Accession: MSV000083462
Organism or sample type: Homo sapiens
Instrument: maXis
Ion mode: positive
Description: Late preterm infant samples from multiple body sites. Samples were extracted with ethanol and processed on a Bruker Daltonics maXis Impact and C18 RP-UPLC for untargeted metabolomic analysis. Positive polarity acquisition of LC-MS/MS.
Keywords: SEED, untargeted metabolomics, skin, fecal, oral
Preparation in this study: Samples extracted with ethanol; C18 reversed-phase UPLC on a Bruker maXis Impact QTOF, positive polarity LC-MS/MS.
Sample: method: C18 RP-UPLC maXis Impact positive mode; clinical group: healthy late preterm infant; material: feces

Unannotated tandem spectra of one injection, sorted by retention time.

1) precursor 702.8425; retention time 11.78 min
351.2261[48]
365.1367[55]
380.2474[44]
389.2528[67]
409.2666[100]
409.7711[38]
438.2922[86]
438.7878[35]
447.2938[82]
467.3120[77]
467.8126[38]
496.3282[63]
496.8332[47]
505.3392[36]
525.3511[47]
563.3788[63]
621.4145[50]
679.4597[65]

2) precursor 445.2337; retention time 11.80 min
179.0673[6]
259.0368[4]
315.0992[6]
333.1078[6]
371.1582[3]
389.1720[14]
443.2144[3]
443.3367[100]
445.2349[19]

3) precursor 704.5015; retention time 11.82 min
175.1330[47]
365.1343[94]
371.2446[48]
380.2482[83]
389.2527[69]
409.2681[92]
438.2904[82]
447.2961[100]
467.3099[74]
467.8168[51]
496.3347[64]
496.8304[52]
505.3354[79]
525.3555[63]
563.3760[77]
621.4195[78]
679.4608[75]
680.4612[46]

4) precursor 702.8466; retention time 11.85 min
99.0821[43]
117.0904[52]
313.2015[44]
365.1417[47]
380.2507[58]
389.2543[81]
409.2670[80]
409.7729[62]
438.2903[96]
438.7927[66]
447.2952[100]
467.3084[91]
496.3318[82]
505.3317[71]
525.3555[85]
554.3712[51]
621.4216[99]
679.4635[78]

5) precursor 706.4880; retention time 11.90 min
117.0909[3]
175.1339[2]
365.1360[5]
380.2477[3]
389.2526[4]
409.2691[4]
409.7701[2]
438.2898[6]
438.7913[3]
447.2949[4]
467.3087[5]
496.3310[4]
505.3369[4]
525.3502[3]
563.3757[2]
621.4218[3]
679.4615[5]
706.4884[100]

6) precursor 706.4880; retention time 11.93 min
117.0920[2]
365.1371[5]
380.2470[2]
389.2510[4]
409.2689[3]
438.2870[4]
447.2948[4]
467.3117[4]
467.8116[3]
496.3276[4]
496.8343[2]
505.3382[4]
525.3540[3]
554.3735[2]
563.3799[3]
621.4211[5]
679.4612[4]
706.4881[100]

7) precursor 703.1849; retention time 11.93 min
186.1252[42]
351.2259[44]
365.1362[38]
371.2421[38]
380.2490[38]
389.2534[57]
409.2682[95]
438.2901[100]
447.2946[71]
467.3092[60]
467.8121[46]
496.3300[60]
505.3340[81]
525.3505[48]
554.3714[43]
563.3779[56]
621.4196[78]
679.4620[54]

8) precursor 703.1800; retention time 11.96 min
117.0917[62]
175.1341[44]
233.1756[42]
365.1361[75]
380.2469[66]
389.2540[87]
409.2678[61]
438.2891[72]
438.7913[60]
447.2936[86]
467.3094[100]
496.3314[55]
496.8317[52]
505.3390[85]
525.3505[58]
563.3726[56]
621.4181[70]
679.4601[87]

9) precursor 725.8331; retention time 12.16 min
380.2490[3]
389.2467[2]
409.2688[4]
438.2853[3]
438.7917[2]
447.2943[4]
467.3080[3]
467.8103[2]
496.3338[3]
505.3389[2]
525.3454[2]
554.3752[3]
621.4219[2]
679.4591[3]
706.1498[4]
706.4811[3]
706.8177[2]
725.8348[100]

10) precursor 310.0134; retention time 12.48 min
105.0341[100]
106.0396[12]
132.9731[8]
149.0599[18]
150.9837[30]
168.9958[25]
181.9673[13]
194.9752[9]
195.0109[12]
195.9843[7]
197.0147[6]
211.9771[6]
212.9853[23]
215.0191[7]
230.9942[9]
239.0007[22]
257.9831[14]
283.0240[8]

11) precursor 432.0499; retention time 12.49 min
105.0321[43]
149.0600[100]
150.0639[14]
167.9810[3]
179.0029[3]
197.0119[4]
211.9754[5]
215.0216[5]
229.9861[18]
244.0193[4]
252.0108[5]
257.9842[5]
272.0168[4]
282.0153[3]
310.0107[5]
316.0007[8]
334.0163[7]
386.0431[3]

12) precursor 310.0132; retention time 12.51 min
77.0401[5]
95.0480[6]
105.0340[100]
106.0360[11]
149.0606[15]
150.9843[17]
167.9891[6]
168.9949[17]
176.9983[5]
181.9677[5]
192.9126[5]
195.0089[10]
212.9860[19]
215.0238[9]
230.9987[9]
238.9999[14]
257.9807[5]
283.0293[10]
